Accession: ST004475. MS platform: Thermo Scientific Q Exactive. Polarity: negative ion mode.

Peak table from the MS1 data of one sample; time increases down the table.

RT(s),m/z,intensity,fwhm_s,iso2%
385,164.035,5.1e4,23,-
385,234.976,1.5e5,31,-
385,177.077,1.2e5,15,-
385,147.066,8.7e4,14,-
385,203.093,6.7e4,43,-
385,145.118,4.7e4,7,-
385,120.038,4.3e4,32,-
385,141.894,4.1e4,28,-
385,83.001,3.3e4,6,-
385,275.150,3.3e4,19,-
385,335.171,3.0e4,23,-
385,197.082,3.0e4,30,-
386,143.915,2.1e5,17,-
386,203.023,1.9e5,25,-
386,259.119,1.4e5,167,-
386,202.029,9.2e4,26,-
386,72.009,7.2e4,28,-
386,232.975,6.6e4,25,-
386,289.129,4.4e4,27,-
386,158.082,4.1e4,21,-
386,168.013,3.2e4,15,-
387,186.038,3.2e5,20,-
387,184.919,1.2e5,12,-
387,236.879,9.5e4,43,-
387,105.039,9.5e4,20,-
387,125.945,7.6e4,20,-
387,141.895,5.6e4,21,-
387,191.092,4.3e4,19,-
387,149.046,3.9e4,18,-
387,169.051,3.4e4,49,-
387,99.926,2.5e5,19,-
387,138.860,1.4e5,15,-
387,106.041,4.1e4,6,-
387,271.228,3.1e4,21,-
388,157.872,2.6e5,12,-
388,159.066,2.6e5,51,-
388,139.897,1.3e5,25,-
388,110.025,5.7e4,33,-
388,268.041,4.5e4,14,-
388,272.086,3.4e4,12,-
388,100.926,3.3e4,15,-
388,159.869,1.1e5,12,-
388,125.946,7.1e4,5,-
388,203.930,4.9e4,15,-
389,157.871,1.3e5,12,-
389,217.108,5.1e4,45,-
389,173.118,3.4e4,102,-
389,248.013,3.2e4,17,-
390,123.858,9.9e4,13,-
390,181.014,5.4e4,9,-
390,127.077,4.6e4,60,-
390,246.005,4.6e4,4,-
390,226.801,1.4e5,63,-
390,124.007,9.3e4,5,-
390,152.986,6.4e4,5,-
390,290.023,3.9e4,12,-
390,132.930,3.3e4,34,-
391,201.113,7.6e4,9,-
391,137.905,6.3e4,33,-
391,189.013,2.1e5,17,-
391,128.940,4.4e4,26,-
392,286.974,6.8e4,32,-
392,231.060,5.0e4,13,-
392,310.935,3.6e4,26,-
393,247.843,1.0e5,42,-
393,245.845,1.0e5,40,-
393,238.877,8.0e4,46,-
393,144.028,3.7e4,24,-
394,202.072,5.1e4,7,-
394,144.030,3.5e4,15,-
394,227.937,1.2e5,5,-
395,105.019,4.0e4,17,-
395,134.895,3.5e4,17,-
395,84.022,3.2e4,145,-
396,140.036,1.6e5,6,-
396,96.046,1.2e5,5,-
396,166.996,3.8e4,7,-
396,229.108,3.6e4,51,-
396,184.025,9.3e4,5,-
396,94.030,8.7e4,23,-
396,182.010,6.0e4,21,-
396,183.898,4.3e4,18,-
396,78.919,3.1e4,98,-
397,123.946,8.7e4,14,-
397,83.049,5.1e4,21,-
397,141.000,4.2e4,4,-
399,187.098,2.0e5,10,-
399,188.018,3.1e4,19,-
400,83.001,5.5e4,40,-
401,125.946,7.0e4,5,-
401,83.050,4.1e4,9,-
402,201.077,8.2e4,167,-
402,187.109,3.6e4,8,-
403,120.987,3.0e4,49,-
403,86.025,8.8e4,11,-
404,186.104,1.7e5,486,-
404,348.087,5.2e4,6,-
404,254.034,3.4e4,4,-
405,219.087,6.2e4,36,-
405,288.120,3.0e4,14,-
405,165.019,3.5e5,20,-
405,317.120,1.5e5,14,-
406,243.083,4.3e4,14,-
406,187.109,4.0e4,4,-
406,136.024,3.9e4,12,-
407,160.935,1.0e5,24,-
408,205.072,1.3e5,50,-
408,187.061,9.5e4,64,-
408,187.109,5.1e4,3,-
408,228.799,3.8e4,69,-
408,146.102,3.1e4,16,-
408,398.120,6.0e4,14,-
408,176.817,5.7e4,60,-
409,236.988,3.0e4,15,-
409,256.092,5.5e4,14,-
409,124.899,4.0e4,38,-
409,237.084,3.1e4,10,-
410,132.966,1.3e5,8,-
410,124.906,1.2e5,73,-
410,148.991,3.5e4,8,-
411,133.064,1.4e5,14,-
412,304.061,3.0e4,13,-
412,187.109,6.3e4,4,-
412,181.135,4.6e4,114,-
413,212.835,3.2e5,56,-
413,214.833,3.1e5,24,-
413,227.794,4.8e4,48,-
413,171.848,4.4e4,29,-
413,221.800,3.3e5,50,-
413,104.021,2.1e5,102,-
413,225.796,1.8e5,48,-
413,169.850,1.1e5,130,-
413,173.082,9.0e4,43,-
414,150.921,1.6e5,55,-
415,273.053,1.4e5,6,-
415,207.081,9.4e4,7,-
415,83.001,4.2e4,10,-
415,355.056,4.0e4,8,-
415,216.830,9.5e4,18,-
415,167.852,8.9e4,54,-
415,165.038,8.4e4,101,-
415,152.919,7.7e4,53,-
415,187.109,6.3e4,3,-
415,189.077,5.5e4,89,-
415,217.072,4.8e4,15,-
415,249.840,3.7e4,43,-
416,243.010,8.2e4,201,-
416,224.803,2.6e5,67,-
416,125.946,8.2e4,10,-
416,182.921,3.7e4,4,-
417,125.945,9.4e4,13,-
417,178.815,6.6e4,62,-
418,123.946,1.2e5,10,-
418,119.976,6.0e4,21,-
419,123.858,1.1e5,5,-
419,152.002,3.4e4,15,-
422,320.092,2.5e5,11,-
422,296.052,1.0e5,16,-
422,206.942,3.5e4,97,-
423,131.035,3.4e5,51,-
423,347.103,2.4e5,10,-
424,144.067,1.5e5,7,-
424,170.046,6.0e4,7,-
425,123.947,9.2e4,3,-
425,141.071,3.5e5,2,-
425,161.046,3.4e5,47,-
425,182.922,4.0e4,22,-
427,83.050,3.4e4,10,-
427,123.858,9.3e4,8,-
427,132.965,6.4e4,8,-
427,83.001,4.8e4,8,-
427,242.052,4.1e4,15,-
428,341.109,2.2e5,19,-
428,125.855,7.3e4,8,-
428,116.979,4.6e4,8,-
428,140.963,2.7e5,4,-
428,143.035,4.5e4,186,-
428,483.133,4.4e4,19,-
428,113.989,3.1e4,156,-
430,123.946,9.4e4,4,-
430,254.947,3.4e4,26,-
430,404.105,5.4e4,20,-
430,342.112,3.4e4,18,-
431,193.035,2.3e5,15,-
431,122.025,1.9e5,36,-
431,140.964,2.9e5,4,-
431,99.009,1.6e5,10,-
433,125.945,7.5e4,10,-
433,133.063,6.5e4,10,-
433,212.093,1.2e5,7,-
434,129.019,2.6e5,54,-
434,312.172,3.2e4,99,-
435,123.858,8.8e4,6,-
435,125.854,6.7e4,6,-
436,123.946,9.8e4,5,-
438,134.866,2.5e5,31,-
438,132.965,6.5e4,6,-
440,141.071,2.7e5,6,-
440,140.964,3.5e5,5,-
441,101.061,9.4e4,371,-
441,120.987,3.0e4,55,-
442,123.946,8.3e4,4,-
443,123.858,1.1e5,13,-
443,125.855,8.4e4,13,-
444,301.217,3.3e4,103,-
444,156.030,3.1e4,9,-
445,123.947,1.1e5,8,-
445,125.945,8.3e4,8,-
447,87.045,9.5e4,118,-
448,140.964,3.1e5,5,-
448,182.010,5.3e4,10,-
448,247.119,3.3e4,117,-
448,250.031,2.4e5,18,-
448,228.049,1.9e5,14,-
448,231.023,1.6e5,9,-
448,337.063,8.2e4,9,-
448,359.045,7.0e4,7,-
448,288.120,6.8e4,12,-
448,413.124,5.6e4,10,-
448,206.058,5.1e4,9,-
448,332.034,4.9e4,19,-
448,290.024,4.9e4,21,-
448,147.043,4.0e4,11,-
448,144.030,3.4e4,14,-
448,253.005,3.2e4,13,-
449,315.081,8.5e4,7,-
449,159.030,3.5e4,53,-
449,355.995,3.0e4,16,-
450,123.858,9.8e4,7,-
450,125.855,7.6e4,7,-
450,83.001,4.6e4,8,-
452,132.965,2.4e5,4,-
452,171.139,1.1e5,540,-
452,497.093,5.9e4,11,-
452,519.075,4.7e4,11,-
452,184.098,4.1e4,161,-
452,105.046,3.2e4,141,-
452,475.112,3.0e4,14,-
452,136.024,6.0e4,7,-
453,141.070,3.4e5,13,-
453,83.049,4.7e4,25,-
453,275.150,3.1e4,12,-
453,335.171,3.2e4,106,-
454,306.248,8.9e4,14,-
455,307.076,4.9e4,15,-
456,156.998,7.5e4,110,-
456,635.142,5.2e4,11,-
456,657.124,5.2e4,11,-
456,105.961,4.6e4,112,-
456,350.040,1.6e5,20,-
456,321.087,1.3e5,23,-
456,90.028,6.1e4,26,-
456,372.022,5.2e4,22,-
456,235.992,4.0e4,8,-
456,288.066,3.4e4,22,-
456,224.068,3.3e4,16,-
456,254.078,3.1e4,11,-
456,331.176,3.0e4,82,-
457,179.038,1.9e5,86,-
457,272.089,1.8e5,15,-
457,72.993,1.6e5,17,-
457,236.988,1.4e5,12,-
457,279.035,1.0e5,10,-
457,304.061,9.0e4,14,-
457,307.073,7.3e4,12,-
457,613.160,4.7e4,10,-
457,679.106,4.6e4,9,-
458,140.964,2.5e5,4,-
458,432.043,8.6e4,21,-
458,95.952,1.1e5,21,-
458,410.062,9.4e4,15,-
458,159.011,7.3e4,12,-
458,217.992,5.6e4,11,-
458,241.217,3.0e4,118,-
459,71.014,3.5e5,17,-
459,136.024,1.1e5,12,-
459,277.129,7.8e4,120,-
459,125.950,3.7e4,25,-
459,305.904,8.8e4,8,-
459,111.947,5.2e4,18,-
459,306.041,4.5e4,16,-
459,114.964,3.6e4,13,-
460,140.963,3.4e5,12,-
460,403.556,6.3e4,9,-
460,309.076,5.3e4,14,-
460,297.244,4.2e4,161,-
460,344.032,4.2e4,16,-
460,413.170,4.1e4,22,-
461,353.149,4.0e4,17,-
462,430.390,3.5e4,104,-
462,305.907,4.9e4,5,-
463,410.563,4.1e4,8,-
464,100.004,8.0e4,43,-
464,141.071,3.3e5,3,-
464,79.957,1.2e5,38,-
464,214.033,3.2e4,16,-
465,83.001,5.0e4,11,-
466,133.064,3.3e5,12,-
466,236.015,4.9e4,22,-
467,306.250,3.1e4,8,-
467,140.964,3.2e5,6,-
468,247.971,5.7e4,20,-
468,88.040,1.5e5,34,-
470,141.070,3.2e5,5,-
473,124.984,3.2e4,113,-
473,141.071,2.8e5,7,-
473,123.859,7.1e4,5,-
473,125.855,5.4e4,4,-
474,133.064,1.3e5,5,-
474,141.070,3.3e5,8,-
474,123.946,8.4e4,17,-
474,125.945,6.7e4,19,-
474,228.932,3.3e4,44,-
475,179.038,1.8e5,15,-
476,123.989,3.4e4,100,-
477,182.044,3.5e4,13,-
478,142.051,4.7e4,60,-
479,112.041,9.7e4,86,-
480,140.964,1.1e5,10,-
482,140.963,3.2e5,4,-
482,123.858,8.2e4,10,-
482,394.136,3.7e4,7,-
483,159.869,5.7e4,50,-
486,157.872,1.5e5,51,-
487,310.935,3.3e4,35,-
488,123.858,8.9e4,16,-
488,125.855,5.7e4,5,-
488,132.966,5.3e4,5,-
488,223.798,2.7e5,45,-
488,328.984,4.7e4,44,-
488,227.794,3.0e4,49,-
489,157.871,8.7e4,55,-
489,217.108,3.8e4,12,-
490,141.071,3.4e5,5,-
490,123.946,9.4e4,18,-
490,125.945,7.2e4,15,-
490,83.049,5.6e4,41,-
490,162.960,4.2e4,44,-
490,121.072,3.1e4,48,-
490,242.176,8.4e4,133,-
490,270.942,5.1e4,39,-
491,225.796,1.3e5,46,-
491,204.971,1.3e5,89,-
491,352.946,3.1e4,35,-
492,133.064,4.5e4,12,-
494,140.963,3.5e5,4,-
494,286.974,6.5e4,83,-
494,302.534,5.5e4,10,-
494,172.961,3.2e4,33,-
494,141.071,3.5e5,7,-
494,219.562,5.8e4,5,-
494,607.078,3.4e4,10,-
496,173.956,2.9e5,59,-
496,291.145,4.9e4,112,-
496,140.964,3.4e5,5,-
496,382.550,3.4e5,7,-
496,221.801,2.5e5,48,-
496,606.074,1.8e5,8,-
496,84.028,1.3e5,179,-
496,206.058,6.5e4,6,-
496,383.052,6.1e4,7,-
496,83.001,5.4e4,9,-
496,83.050,3.9e4,7,-
496,345.016,3.1e4,77,-
497,413.124,7.1e4,5,-
497,243.027,4.1e4,10,-
497,304.115,9.2e4,9,-
498,404.057,4.6e4,5,-
499,403.556,1.9e5,6,-
499,123.858,9.4e4,27,-
499,125.855,7.4e4,33,-
499,83.001,5.7e4,34,-
499,217.836,1.2e5,144,-
501,182.922,6.2e4,19,-
501,335.065,4.9e4,8,-
502,224.803,2.5e5,54,-
502,179.038,2.0e5,19,-
502,228.799,3.4e4,38,-
503,140.964,3.2e5,2,-
503,134.866,2.5e5,61,-
503,226.801,1.6e5,40,-
503,96.930,8.3e4,7,-
503,231.087,7.2e4,174,-
503,322.941,3.5e4,8,-
504,247.843,6.9e4,35,-
504,118.942,6.8e4,10,-
504,141.071,3.5e5,7,-
504,98.956,3.5e5,7,-
504,178.963,1.5e5,7,-
504,216.909,1.1e5,4,-
504,238.891,4.8e4,5,-
504,276.931,4.0e4,13,-
504,240.938,3.5e4,10,-
504,181.938,3.1e4,8,-
505,200.945,2.5e5,8,-
505,180.924,1.7e5,31,-
505,282.948,1.1e5,8,-
505,136.862,7.8e4,39,-
505,260.873,7.3e4,5,-
505,98.964,6.2e4,6,-
